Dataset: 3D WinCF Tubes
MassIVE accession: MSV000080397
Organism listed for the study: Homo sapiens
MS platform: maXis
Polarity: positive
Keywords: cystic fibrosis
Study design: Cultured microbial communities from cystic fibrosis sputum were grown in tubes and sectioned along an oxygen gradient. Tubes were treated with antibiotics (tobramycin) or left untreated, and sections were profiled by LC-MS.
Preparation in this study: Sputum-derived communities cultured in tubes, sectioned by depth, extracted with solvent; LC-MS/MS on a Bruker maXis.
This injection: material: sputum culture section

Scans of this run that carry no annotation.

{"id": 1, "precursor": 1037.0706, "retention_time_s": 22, "masses": [116.0671, 922.0065, 190.0104, 117.0665, 147.1087, 118.0820, 186.0108, 133.0943, 171.0532, 284.1429, 923.0049, 943.8060, 1013.7290, 787.9412, 681.7396, 175.1224, 185.0618, 874.8286], "heights": [100, 23, 20, 11, 10, 9, 9, 7, 7, 7, 7, 5, 5, 5, 5, 5, 5, 5]}

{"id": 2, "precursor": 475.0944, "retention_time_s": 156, "masses": [136.0581, 216.0844, 150.0747, 152.0547, 448.7185, 129.0982, 305.0551, 332.1387, 92.9041, 213.1214, 226.1267, 147.0737, 112.0454, 189.0883, 214.1587, 130.0600, 173.0999, 304.1322], "heights": [100, 21, 20, 19, 14, 14, 14, 13, 13, 13, 13, 12, 12, 12, 12, 12, 12, 12]}

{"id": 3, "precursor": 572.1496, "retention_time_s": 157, "masses": [152.0532, 153.0569, 81.0417, 97.1184, 215.1402, 112.0461, 286.1266, 182.0744, 183.1113, 346.0161, 138.0505, 470.1838, 97.0283, 552.2757, 152.1212, 188.0656, 189.0881, 269.1561], "heights": [100, 28, 17, 16, 16, 15, 14, 14, 14, 14, 14, 14, 13, 13, 13, 13, 13, 13]}

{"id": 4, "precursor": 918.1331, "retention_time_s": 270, "masses": [687.7382, 86.0935, 685.8158, 166.0439, 577.6245, 389.1846, 715.4115, 211.1125, 467.8170, 792.4742, 125.0269, 222.1391, 256.1198, 744.7206, 299.1577, 883.8369, 832.0964, 796.9518], "heights": [100, 99, 99, 90, 84, 83, 83, 81, 81, 81, 80, 80, 80, 80, 78, 77, 75, 74]}

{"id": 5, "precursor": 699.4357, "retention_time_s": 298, "masses": [369.1949, 387.2040, 229.0769, 370.1898, 138.0469, 110.0677, 131.0753, 375.1787, 388.1964, 85.0928, 367.2011, 553.1873, 699.4449, 185.1210, 489.1435, 369.3565, 369.1405, 622.2701], "heights": [100, 41, 18, 16, 16, 13, 13, 13, 12, 12, 11, 11, 11, 11, 11, 11, 11, 11]}

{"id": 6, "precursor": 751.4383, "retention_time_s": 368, "masses": [437.1922, 438.1957, 337.2312, 335.2181, 437.2531, 336.2188, 521.1429, 264.1832, 230.1110], "heights": [100, 22, 18, 8, 7, 5, 3, 3, 3]}

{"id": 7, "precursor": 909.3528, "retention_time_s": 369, "masses": [437.1919, 438.1917, 495.1494, 491.1273, 499.1606, 492.1358, 497.1368, 499.2446, 439.2018, 287.0153, 438.1118, 430.4851, 496.3230, 279.1024, 265.8563, 151.1055, 430.1675, 390.9313], "heights": [100, 45, 26, 25, 16, 15, 13, 13, 11, 11, 10, 10, 10, 9, 9, 9, 9, 8]}

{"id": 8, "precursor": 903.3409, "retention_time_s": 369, "masses": [489.1330, 490.1317, 491.1309, 437.1956, 627.5279, 466.2742, 438.2146, 405.7534, 594.2194, 303.1660, 415.0195, 627.0300, 807.4006, 489.1846, 490.3051, 845.0822, 464.3788, 573.1987], "heights": [100, 30, 30, 23, 14, 12, 10, 10, 10, 10, 10, 10, 10, 9, 9, 9, 9, 9]}

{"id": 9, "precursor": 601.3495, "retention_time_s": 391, "masses": [323.1576, 324.1640, 322.2711, 340.3027, 92.0573, 393.1122, 222.0769, 385.1363, 456.1866, 231.0742, 312.8298, 323.2705, 337.2354, 321.1469, 282.7343, 282.2752, 380.2791, 470.1977], "heights": [100, 26, 24, 8, 6, 6, 6, 6, 5, 5, 5, 5, 5, 5, 5, 5, 5, 5]}

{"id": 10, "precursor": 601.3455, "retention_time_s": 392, "masses": [323.1574, 322.2657, 361.1769, 325.1622, 324.1639, 353.1684, 325.2706, 144.0661, 235.1165, 306.0038, 268.0876, 240.2558, 324.1966, 546.1266, 483.2435, 96.0712, 542.3517, 193.0865], "heights": [100, 66, 23, 18, 17, 16, 15, 15, 15, 14, 14, 13, 13, 13, 13, 13, 13, 12]}

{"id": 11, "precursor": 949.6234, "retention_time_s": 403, "masses": [496.3396, 497.3410, 104.1040, 184.0686, 518.3251, 349.1815, 746.8698, 575.5476, 105.1070, 589.3692, 687.1330, 271.1233, 470.3611, 481.7638, 104.0072, 441.1796, 637.2410, 457.4184], "heights": [100, 35, 21, 14, 12, 9, 8, 8, 8, 8, 8, 7, 7, 7, 7, 7, 7, 7]}

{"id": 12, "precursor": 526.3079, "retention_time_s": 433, "masses": [341.3044, 342.3039, 354.2995, 242.2861, 155.0115, 285.2737, 167.9681, 292.3036, 267.2554, 173.0150, 243.2762, 216.1302, 127.1453, 185.9894, 198.9704, 378.0263, 124.9344, 179.2159], "heights": [100, 30, 26, 24, 24, 21, 21, 16, 15, 14, 14, 14, 14, 14, 13, 13, 13, 13]}

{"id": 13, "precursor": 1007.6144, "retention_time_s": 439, "masses": [526.2863, 524.3693, 527.2928, 184.0706, 526.3744, 103.1213, 482.3268, 504.3095, 525.3683, 465.3614, 955.2756, 739.1715, 505.2995, 528.2861, 563.2491, 207.1056, 386.0190, 447.9791], "heights": [100, 22, 16, 13, 11, 10, 10, 8, 8, 8, 8, 8, 8, 8, 7, 7, 7, 7]}

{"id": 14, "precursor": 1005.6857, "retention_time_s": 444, "masses": [524.3680, 525.3715, 104.0999, 546.3478, 184.0710, 526.2859, 867.4009, 306.2264, 943.9771, 184.0973, 681.6047, 528.5386, 629.4864, 464.4773, 544.3582, 631.1383, 852.4777, 490.0761], "heights": [100, 26, 14, 11, 8, 6, 5, 5, 5, 5, 5, 5, 5, 5, 5, 5, 5, 5]}

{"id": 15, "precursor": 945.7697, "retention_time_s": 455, "masses": [345.2355, 346.2377, 341.2042, 645.4977], "heights": [100, 23, 10, 4]}

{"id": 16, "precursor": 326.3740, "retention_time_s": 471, "masses": [326.3741, 186.2175, 136.1003, 98.9804, 149.1327, 187.2260, 263.2762, 125.0313, 137.0458, 189.1212, 265.1503, 184.2027, 230.1232, 183.0954, 159.0064, 109.0898, 125.0646, 224.0750], "heights": [100, 18, 15, 13, 12, 12, 12, 11, 11, 11, 11, 10, 10, 10, 10, 9, 9, 9]}

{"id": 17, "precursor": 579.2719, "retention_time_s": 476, "masses": [579.2748, 561.2637, 119.0798, 265.2441, 124.9957, 222.1923, 247.0922, 576.4162, 226.0432, 343.2188, 95.0781, 279.0958, 489.3461, 576.3467, 281.1419, 147.1100, 291.2269, 561.3105], "heights": [100, 23, 21, 18, 14, 14, 13, 13, 12, 12, 12, 12, 12, 12, 11, 11, 11, 11]}

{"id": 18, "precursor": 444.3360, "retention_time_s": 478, "masses": [444.3344, 132.0809, 109.0979, 104.1065, 280.2956, 88.0130, 224.8728, 370.6794, 124.9933, 312.0245, 86.0896, 263.1303, 297.3135, 183.1301, 400.2856, 142.9396, 176.0627, 387.2411], "heights": [100, 21, 21, 20, 18, 17, 17, 17, 17, 16, 15, 15, 15, 14, 14, 14, 14, 14]}

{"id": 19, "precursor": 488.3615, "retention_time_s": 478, "masses": [488.3614, 229.0716, 349.1700, 207.0619, 346.2083, 184.1370, 374.1665, 315.1469, 325.1485, 486.2704, 189.0717, 264.2701, 179.0612, 219.0650, 265.2664, 386.7484, 425.2133, 156.0570], "heights": [100, 68, 45, 44, 43, 42, 37, 35, 35, 34, 33, 33, 32, 32, 32, 32, 32, 31]}

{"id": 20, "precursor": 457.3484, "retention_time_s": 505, "masses": [457.3475, 156.1313, 313.2016, 174.1460, 144.0857, 168.0818, 184.0753, 132.0677, 143.0662, 176.0528, 184.0143, 331.2054, 325.2960, 295.3094, 171.1107, 325.3864, 98.0890, 317.1558], "heights": [100, 16, 15, 14, 13, 11, 11, 10, 10, 10, 10, 10, 10, 10, 9, 9, 9, 9]}

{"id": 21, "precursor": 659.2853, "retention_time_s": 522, "masses": [659.2852, 184.0716, 582.2437, 583.2499, 335.2112, 495.2644, 459.1453, 243.9179, 335.2443, 338.0345, 323.1763, 447.1867, 497.9711, 640.3290, 327.0725, 213.0719, 423.3705, 449.1478], "heights": [100, 20, 17, 16, 15, 14, 14, 13, 13, 12, 12, 12, 11, 11, 11, 10, 10, 10]}

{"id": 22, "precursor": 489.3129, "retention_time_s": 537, "masses": [489.3137, 210.1872, 394.2450, 445.2739, 391.3060, 199.0438, 265.2578, 245.0691, 101.0646, 142.0171, 121.0952, 201.0569, 211.0956, 380.2101, 111.0778, 267.0837, 151.0717, 374.1580], "heights": [100, 11, 8, 8, 7, 7, 7, 7, 7, 7, 7, 7, 7, 7, 6, 6, 6, 6]}

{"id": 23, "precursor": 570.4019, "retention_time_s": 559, "masses": [251.0870, 269.0984, 460.2603, 177.0865, 205.0829, 233.0820, 249.0776, 192.1404, 124.0818, 381.2178, 386.3662, 141.0614, 199.1780, 234.0847, 337.1296, 189.0759, 293.1028, 311.2882], "heights": [100, 41, 30, 26, 25, 25, 20, 19, 18, 17, 17, 17, 17, 17, 17, 16, 16, 16]}

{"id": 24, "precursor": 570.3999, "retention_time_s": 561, "masses": [251.0883, 205.0862, 233.0740, 269.1054, 252.0941, 139.9258, 461.3025, 193.0788, 247.1522, 333.2177, 189.0122, 568.4649, 215.0709, 152.0065, 315.2857, 187.0701, 129.0512, 308.1540], "heights": [100, 45, 28, 26, 18, 16, 16, 16, 16, 15, 15, 15, 15, 14, 14, 14, 13, 13]}

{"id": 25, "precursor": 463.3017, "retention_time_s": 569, "masses": [463.3017, 141.0506, 351.1744, 393.1638, 352.2086, 407.2314, 110.0659, 235.8889, 182.0428, 85.0967, 137.0949, 317.0988, 350.9413, 372.8921, 423.3269, 277.1204, 360.3622, 407.3534], "heights": [100, 28, 27, 11, 11, 10, 10, 10, 10, 10, 10, 10, 10, 10, 9, 9, 9, 9]}

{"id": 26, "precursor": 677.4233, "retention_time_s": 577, "masses": [677.4249, 617.4031, 607.3854, 618.3945, 495.2715, 551.3259, 505.2722, 663.4487, 565.2938, 674.4470, 675.4391, 547.2948, 279.0869, 280.0882, 675.4788, 251.0867, 233.0807, 506.2802], "heights": [100, 32, 17, 15, 15, 15, 14, 12, 12, 10, 9, 8, 8, 7, 7, 6, 6, 6]}

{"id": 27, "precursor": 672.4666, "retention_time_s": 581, "masses": [279.0829, 297.0971, 280.0887, 353.1569, 233.0751, 217.0774, 336.1435, 101.0644, 205.0789, 246.1470, 354.1649, 207.0966, 392.2159, 155.0882, 261.0739, 235.0956, 290.1412, 560.3235], "heights": [100, 46, 37, 25, 24, 24, 21, 20, 19, 18, 16, 16, 16, 15, 14, 14, 13, 13]}

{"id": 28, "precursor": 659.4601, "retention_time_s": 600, "masses": [659.4634, 599.4368, 548.3446, 335.1930, 353.1967, 223.1362, 657.4517, 463.2602, 601.4510, 656.5212, 274.1385, 269.1395, 577.4560, 381.2703, 443.3166, 600.4435, 547.3395, 335.2709], "heights": [100, 35, 24, 23, 23, 23, 17, 16, 16, 16, 15, 14, 14, 14, 13, 13, 12, 12]}

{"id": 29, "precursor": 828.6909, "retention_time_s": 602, "masses": [184.0697, 264.2660, 282.2777, 630.6210, 631.6125, 689.6403, 810.6892, 305.9776, 265.2654, 247.2358, 632.6195, 632.6589, 825.5761, 306.9781, 466.2674, 648.6195, 826.6153, 577.4172], "heights": [100, 36, 20, 17, 16, 15, 15, 14, 13, 11, 10, 10, 10, 9, 8, 8, 8, 7]}

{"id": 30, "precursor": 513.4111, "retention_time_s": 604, "masses": [513.4088, 470.3480, 321.2677, 252.1645, 81.0650, 511.4137, 251.1576, 107.0808, 333.2967, 183.1169, 93.0613, 133.1019, 217.1921, 443.3826, 344.2031, 287.7903, 185.1129, 256.2563], "heights": [100, 16, 13, 13, 12, 12, 11, 11, 10, 10, 10, 9, 9, 9, 9, 9, 9, 8]}

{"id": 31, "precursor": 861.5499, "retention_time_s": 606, "masses": [527.2997, 415.1753, 471.2358, 581.2369, 619.2914, 472.2423, 528.3035, 563.2300, 637.2957, 861.5536, 675.3518, 731.4142, 858.5344, 416.1747, 582.2422, 676.3508, 638.2969, 859.5467], "heights": [100, 84, 74, 46, 29, 28, 26, 24, 23, 21, 20, 17, 15, 15, 14, 14, 14, 12]}

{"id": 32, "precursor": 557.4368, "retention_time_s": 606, "masses": [557.4401, 89.0532, 510.4886, 554.5587, 385.2455, 147.1101, 555.4299, 217.1923, 355.1992, 395.3027, 149.1328, 313.2694, 432.2319, 389.1768, 547.7778, 249.1183, 501.7768, 260.1279], "heights": [100, 16, 16, 14, 14, 13, 12, 12, 11, 11, 11, 11, 11, 11, 11, 10, 10, 10]}

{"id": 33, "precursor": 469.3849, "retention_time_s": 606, "masses": [469.3849, 282.7778, 467.5246, 273.1042, 428.3925, 205.1986, 359.3286, 462.4749, 95.0452, 198.9424, 426.3873, 407.2808, 466.4059, 427.3114, 428.4257, 174.1480, 209.1587, 293.2866], "heights": [100, 6, 5, 5, 5, 5, 4, 4, 4, 4, 4, 4, 3, 3, 3, 3, 3, 3]}

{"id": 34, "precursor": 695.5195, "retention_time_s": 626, "masses": [320.1469, 184.0694, 302.1337, 321.1498, 274.1420, 256.1317, 101.0681, 376.2067, 394.2195, 228.1320, 246.1470, 292.1508, 506.3445, 284.1238, 693.4697, 303.1400, 692.4572, 251.0875], "heights": [100, 38, 36, 30, 29, 12, 11, 11, 11, 10, 10, 9, 9, 9, 8, 7, 7, 6]}

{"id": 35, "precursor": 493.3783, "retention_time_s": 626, "masses": [405.3248, 433.3210, 434.3262, 451.3232, 452.3242, 253.0390, 406.3301, 493.3842, 309.1051, 454.3267, 109.0567, 406.3830, 181.0731, 109.1003, 295.9243, 435.3072, 143.1136, 204.1039], "heights": [100, 52, 42, 40, 29, 22, 22, 17, 15, 13, 13, 13, 12, 12, 11, 11, 10, 10]}

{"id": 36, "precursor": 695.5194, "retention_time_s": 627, "masses": [320.1468, 321.1543, 302.1383, 246.1434, 274.1431, 394.2225, 256.1317, 376.2088, 303.1437, 275.1470, 228.1371, 292.1502, 184.0684, 284.1346, 285.1320, 338.1568, 322.1524, 653.3759], "heights": [100, 23, 15, 14, 12, 12, 11, 11, 9, 8, 8, 8, 7, 6, 6, 5, 5, 5]}

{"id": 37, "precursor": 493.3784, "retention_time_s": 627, "masses": [405.3263, 433.3174, 451.3351, 434.3233, 452.3338, 181.0493, 406.3286, 383.2205, 253.0394, 407.3361, 109.0588, 393.7276, 454.3431, 365.1582, 264.3323, 256.2982, 153.0507, 357.9360], "heights": [100, 67, 32, 26, 20, 19, 19, 18, 15, 14, 12, 12, 11, 11, 11, 10, 10, 10]}

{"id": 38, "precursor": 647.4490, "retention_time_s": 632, "masses": [647.4493, 264.2642, 535.3290, 645.4617, 644.6157, 163.0716, 212.0749, 612.5911, 207.0533, 519.3738, 300.1135, 391.2497, 423.2071, 537.3339, 184.0686, 252.2707, 282.2762, 536.3298], "heights": [100, 22, 21, 7, 7, 6, 6, 6, 6, 6, 6, 6, 6, 6, 5, 5, 5, 5]}

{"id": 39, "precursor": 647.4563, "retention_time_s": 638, "masses": [647.4517, 645.4672, 333.2085, 264.2675, 535.3260, 313.2657, 266.2779, 645.6094, 644.6088, 109.0897, 264.3093, 294.7624, 441.3216, 324.3036, 335.2043, 262.0615, 199.1274, 423.1979], "heights": [100, 90, 27, 26, 24, 19, 17, 16, 15, 14, 13, 12, 12, 12, 12, 12, 12, 12]}

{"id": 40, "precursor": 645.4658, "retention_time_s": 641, "masses": [645.4677, 264.2674, 253.0664, 467.3729, 323.2897, 631.5015, 333.1943, 133.0838, 207.0663, 335.2160, 535.3213, 181.0724, 313.2659, 135.1230, 235.2016, 254.0743, 564.4315, 282.2758], "heights": [100, 22, 20, 17, 16, 14, 13, 13, 13, 12, 12, 12, 12, 10, 10, 10, 10, 10]}

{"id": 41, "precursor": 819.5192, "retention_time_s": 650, "masses": [819.5217, 184.0698, 816.5581, 817.5720, 323.1126, 757.5175, 306.1083, 816.6569, 468.2854, 698.4661, 759.4889, 293.1690, 455.2612, 104.1026, 309.2710, 324.1057, 505.3183, 754.5004], "heights": [100, 91, 81, 38, 24, 22, 20, 18, 17, 16, 16, 16, 15, 15, 14, 14, 14, 13]}

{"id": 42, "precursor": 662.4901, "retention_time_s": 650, "masses": [662.4924, 552.3359, 131.0823, 543.1718, 424.3821, 126.0965, 99.0895, 283.2726, 629.8109, 255.1311, 322.9768, 550.3715, 168.0684, 380.2633, 410.6695, 170.9673, 318.1896, 601.4387], "heights": [100, 29, 20, 19, 18, 17, 17, 17, 17, 17, 17, 17, 16, 16, 16, 15, 15, 15]}

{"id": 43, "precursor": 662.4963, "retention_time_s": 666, "masses": [662.4947, 264.2634, 551.3754, 660.6093, 550.3636, 49.9729, 132.1088, 240.1212, 163.1012, 576.9948, 383.3869, 247.2397, 572.1821, 117.0862, 151.1425, 655.4715, 292.2361, 438.2506], "heights": [100, 21, 17, 15, 13, 11, 11, 11, 10, 10, 9, 9, 9, 9, 9, 9, 9, 9]}

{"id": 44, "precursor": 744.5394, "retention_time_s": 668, "masses": [744.5322, 742.5198, 184.0671, 603.5256, 251.0852, 605.5535, 630.3946, 339.2857, 600.4973, 308.1508, 334.3168, 234.1510, 633.5870, 317.1650, 120.9635, 253.0692, 275.0913, 404.2885], "heights": [100, 68, 55, 54, 37, 22, 18, 18, 16, 16, 15, 14, 13, 13, 12, 12, 12, 12]}

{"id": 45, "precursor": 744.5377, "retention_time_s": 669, "masses": [744.5342, 251.0887, 742.5212, 603.5235, 269.0970, 605.5407, 252.0971, 184.0702, 630.4003, 270.1011, 205.0826, 604.5380, 520.2787, 209.1029, 233.0765, 253.0714, 206.0891, 124.1165], "heights": [100, 80, 65, 54, 29, 28, 25, 25, 20, 17, 16, 16, 15, 14, 14, 14, 14, 13]}

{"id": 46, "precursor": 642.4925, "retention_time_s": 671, "masses": [253.0672, 213.0717, 181.0448, 235.0563, 163.0718, 209.0765, 254.0690, 195.0592, 207.0627, 309.1282, 167.0666, 225.0717, 181.0802, 191.0699, 211.0596, 383.2063, 182.0505, 283.2615], "heights": [100, 53, 38, 36, 26, 18, 17, 15, 12, 12, 12, 10, 8, 8, 7, 7, 7, 7]}

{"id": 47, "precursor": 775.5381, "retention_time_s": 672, "masses": [775.5295, 184.0708, 195.0020, 146.9769, 771.6241, 721.4752, 87.0387, 772.5345, 117.0817, 773.5710, 392.3165, 772.6147, 104.8769, 269.0980, 480.3602, 205.1047, 239.1054, 251.0943], "heights": [100, 47, 29, 26, 21, 18, 17, 16, 15, 15, 15, 14, 14, 13, 13, 13, 13, 12]}

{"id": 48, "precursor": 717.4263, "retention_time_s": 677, "masses": [497.2794, 498.2801, 717.4161, 184.0699, 193.1507, 647.4551, 364.1905, 111.1176, 179.1072, 228.1438, 265.3031, 297.1810, 657.5032, 97.0936, 309.3173, 86.0881, 604.5435, 265.2563], "heights": [100, 43, 38, 31, 23, 20, 19, 19, 19, 18, 18, 17, 17, 16, 16, 16, 15, 15]}

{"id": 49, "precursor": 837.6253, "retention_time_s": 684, "masses": [346.1652, 364.1764, 318.1658, 328.1556, 365.1817, 328.1781, 347.1673, 476.3056, 146.9761, 355.0680, 300.1593, 780.5728, 272.1673, 597.4691, 328.1671, 283.0537, 228.1718, 111.0657], "heights": [100, 99, 32, 32, 25, 24, 22, 21, 21, 16, 15, 15, 15, 13, 13, 13, 13, 12]}

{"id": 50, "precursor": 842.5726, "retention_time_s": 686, "masses": [842.5710, 346.1624, 782.5421, 723.4750, 347.1627, 761.6134, 200.1267, 364.1622, 275.2889, 782.5994, 761.5750, 730.4517, 781.5497, 477.2788, 180.0706, 233.8406, 705.6067, 251.0886], "heights": [100, 30, 12, 9, 8, 7, 6, 6, 6, 6, 6, 6, 6, 6, 5, 5, 5, 5]}

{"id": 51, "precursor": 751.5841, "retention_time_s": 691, "masses": [320.1475, 321.1523, 338.1538, 709.3844, 749.5347, 302.1386, 711.3832, 748.5231, 274.1422, 710.3905, 644.4055, 339.1599, 450.2849, 562.4124, 292.1583, 620.3394, 256.1334, 696.5292], "heights": [100, 27, 19, 18, 17, 15, 12, 12, 11, 11, 6, 6, 6, 6, 6, 5, 5, 5]}

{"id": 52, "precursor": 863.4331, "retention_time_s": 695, "masses": [863.4301, 119.0794, 808.5817, 130.0916, 428.2419, 806.5499, 277.2155, 177.1087, 216.9099, 576.3052, 566.5685, 307.0929, 227.1021, 680.6754, 213.0023, 427.2391, 859.6366, 861.5654], "heights": [100, 32, 24, 23, 22, 17, 16, 15, 15, 15, 14, 14, 13, 13, 13, 13, 13, 13]}

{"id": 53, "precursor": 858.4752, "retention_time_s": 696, "masses": [119.0795, 427.2496, 428.2501, 413.2199, 133.0611, 855.6261, 427.3301, 573.2988, 135.0820, 121.0944, 250.0656, 574.3049, 115.8711, 217.1036, 222.1558, 429.2512, 183.0597, 842.4595], "heights": [100, 86, 52, 30, 24, 23, 20, 20, 19, 18, 17, 17, 16, 16, 16, 16, 15, 15]}

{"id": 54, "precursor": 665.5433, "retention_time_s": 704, "masses": [204.1339, 276.1188, 248.1256, 277.1234, 294.1286, 202.1191, 252.2638, 203.1126, 662.4528, 150.0869, 230.1219, 295.1358, 204.0011, 121.0593, 175.1249, 204.1914, 232.1328, 406.2496], "heights": [100, 86, 30, 28, 22, 20, 14, 11, 11, 10, 10, 10, 10, 10, 10, 10, 10, 10]}

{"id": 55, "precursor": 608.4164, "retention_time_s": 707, "masses": [608.4118, 109.0953, 565.2623, 606.5659, 123.1139, 184.0735, 169.1555, 310.3225, 272.1231, 123.0764, 575.4351, 593.1987, 252.2377, 606.7152, 323.1846, 564.2590, 568.2752, 352.7910], "heights": [100, 26, 25, 23, 22, 21, 20, 18, 18, 17, 17, 17, 17, 17, 17, 17, 16, 16]}

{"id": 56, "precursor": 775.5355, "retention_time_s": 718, "masses": [775.5364, 184.0675, 772.5692, 320.2251, 149.1305, 633.6091, 453.2621, 578.6143, 296.1603, 493.3700, 265.0697, 385.2536, 663.4103, 580.5333, 175.0938, 391.2036, 267.0856, 577.5294], "heights": [100, 33, 14, 13, 12, 12, 12, 12, 11, 11, 10, 10, 10, 10, 10, 10, 10, 9]}

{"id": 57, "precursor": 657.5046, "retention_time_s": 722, "masses": [657.5034, 319.2217, 288.1318, 387.2503, 99.1194, 355.2709, 320.2275, 153.1188, 141.9460, 297.2734, 263.7155, 633.9398, 494.3775, 146.9802, 183.2061, 375.2418, 245.2619, 529.1663], "heights": [100, 12, 11, 11, 11, 10, 10, 10, 9, 9, 9, 9, 9, 8, 8, 8, 8, 8]}

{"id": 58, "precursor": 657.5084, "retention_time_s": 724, "masses": [657.5130, 339.2832, 655.4888, 197.1305, 322.2858, 283.2607, 345.2262, 226.1191, 295.2249, 570.5018, 372.2872, 439.0967, 311.2826, 545.3451, 179.1768, 135.0709, 569.5479, 377.2516], "heights": [100, 18, 15, 12, 12, 11, 11, 11, 11, 11, 11, 10, 10, 10, 10, 10, 10, 9]}

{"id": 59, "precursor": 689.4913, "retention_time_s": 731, "masses": [689.4965, 577.3727, 184.0697, 629.4891, 578.3815, 240.0519, 101.0659, 383.3186, 111.1126, 619.7020, 465.2444, 242.9806, 187.1490, 578.4772, 239.1442, 501.9659, 186.9016, 383.1396], "heights": [100, 41, 21, 19, 18, 16, 16, 16, 15, 14, 14, 12, 12, 12, 11, 11, 11, 11]}

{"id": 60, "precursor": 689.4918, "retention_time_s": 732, "masses": [689.4921, 181.0805, 195.0775, 117.0513, 147.0254, 89.0586, 239.0556, 335.1253, 87.0366, 155.1890, 233.0147, 131.0297, 123.1090, 221.0496, 585.0376, 260.1145, 254.1600, 686.4463], "heights": [100, 13, 12, 11, 11, 11, 10, 10, 10, 10, 10, 9, 9, 9, 9, 9, 9, 9]}

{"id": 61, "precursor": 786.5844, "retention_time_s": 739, "masses": [184.0690, 786.5782, 279.0824, 297.0892, 280.0920, 784.5677, 235.0914, 185.0730, 146.9783, 465.2689, 353.1512, 599.4937, 408.0881, 173.9812, 307.1571, 355.1869, 213.1141, 725.5328], "heights": [100, 59, 54, 41, 40, 32, 32, 24, 23, 21, 19, 18, 15, 15, 15, 14, 14, 14]}

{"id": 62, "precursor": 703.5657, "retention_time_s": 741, "masses": [184.0670, 519.3546, 194.9928, 84.1015, 87.9699, 118.0879, 397.2796, 188.1212, 259.0634, 333.2266, 124.9908, 587.4575, 614.4974, 642.5740, 190.0154, 432.8874, 701.3612, 579.4340], "heights": [100, 11, 10, 10, 10, 10, 9, 9, 9, 9, 9, 9, 9, 8, 8, 8, 8, 8]}

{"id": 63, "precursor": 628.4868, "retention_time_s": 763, "masses": [560.5034, 561.5076, 317.9000, 107.9614, 559.5102, 345.2342, 221.1305, 312.2683, 556.9269, 297.1402, 468.4806, 501.2974, 216.9264, 313.2690, 625.6494, 164.9243, 263.2319, 477.0864], "heights": [100, 55, 15, 15, 14, 13, 13, 13, 13, 13, 12, 12, 11, 11, 11, 11, 11, 11]}

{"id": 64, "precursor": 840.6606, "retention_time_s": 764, "masses": [279.0826, 297.0931, 298.0907, 721.4691, 409.2199, 232.1677, 218.9196, 837.6436, 243.1505, 777.3801, 229.0071, 296.8703, 235.0972, 159.0750, 167.1404, 599.5315, 146.9782, 168.0952], "heights": [100, 71, 27, 27, 21, 19, 19, 19, 17, 17, 17, 17, 17, 16, 16, 16, 15, 15]}

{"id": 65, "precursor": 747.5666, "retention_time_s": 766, "masses": [745.5546, 605.5498, 620.5435, 635.4374, 184.0712, 603.5414, 80.9451, 241.0640, 293.1977, 177.0613, 123.1158, 122.1054, 266.1382, 135.0608, 207.0220, 261.0325, 467.3907, 475.0112], "heights": [100, 77, 77, 77, 69, 67, 54, 52, 48, 47, 45, 44, 44, 43, 40, 40, 40, 40]}

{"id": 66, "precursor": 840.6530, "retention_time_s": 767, "masses": [297.0911, 279.0843, 409.2168, 178.8775, 281.0912, 722.4897, 298.0993, 780.5322, 335.9687, 217.0784, 263.1205, 273.0309, 244.0605, 225.7498, 155.1715, 186.1281, 75.0761, 229.1435], "heights": [100, 62, 27, 19, 19, 19, 18, 17, 17, 16, 16, 16, 16, 15, 14, 14, 14, 14]}

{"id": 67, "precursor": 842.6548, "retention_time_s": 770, "masses": [297.0949, 279.0846, 842.6428, 780.5508, 703.4943, 781.5406, 800.4950, 236.0883, 840.6193, 187.0556, 233.0853, 235.0905, 101.0648, 704.5136, 759.5474, 722.6194, 313.0846, 205.0772], "heights": [100, 62, 40, 27, 24, 21, 21, 20, 20, 19, 19, 19, 18, 18, 18, 17, 17, 16]}

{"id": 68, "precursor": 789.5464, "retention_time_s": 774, "masses": [184.0695, 789.5426, 789.5576, 348.1452, 185.0725, 124.0809, 279.0805, 747.5062, 60.0758, 297.0919, 101.0664, 109.0732, 125.0758, 216.9216, 319.1053, 299.0305, 786.5850, 787.5781], "heights": [100, 23, 21, 18, 17, 16, 13, 11, 10, 10, 10, 10, 10, 10, 10, 9, 9, 9]}

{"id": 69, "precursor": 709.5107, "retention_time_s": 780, "masses": [607.3890, 551.3278, 608.3891, 495.2636, 663.4481, 664.4528, 552.3348, 609.3840, 496.2640, 665.4653, 553.3322, 706.5458, 649.4033, 210.1202, 645.5367, 121.0579, 589.4957, 422.8690], "heights": [100, 69, 51, 42, 35, 31, 28, 17, 13, 13, 12, 11, 10, 9, 9, 9, 9, 9]}

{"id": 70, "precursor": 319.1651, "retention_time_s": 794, "masses": [319.1654, 237.1070, 107.0577, 238.1129, 278.1375, 261.1111, 174.0978, 239.1111, 262.1272, 58.9595, 263.1097, 273.1744, 177.0729, 122.0798, 155.1108, 237.1340, 124.0834, 162.0649], "heights": [100, 20, 17, 16, 13, 12, 11, 11, 10, 10, 10, 10, 9, 9, 9, 9, 9, 9]}
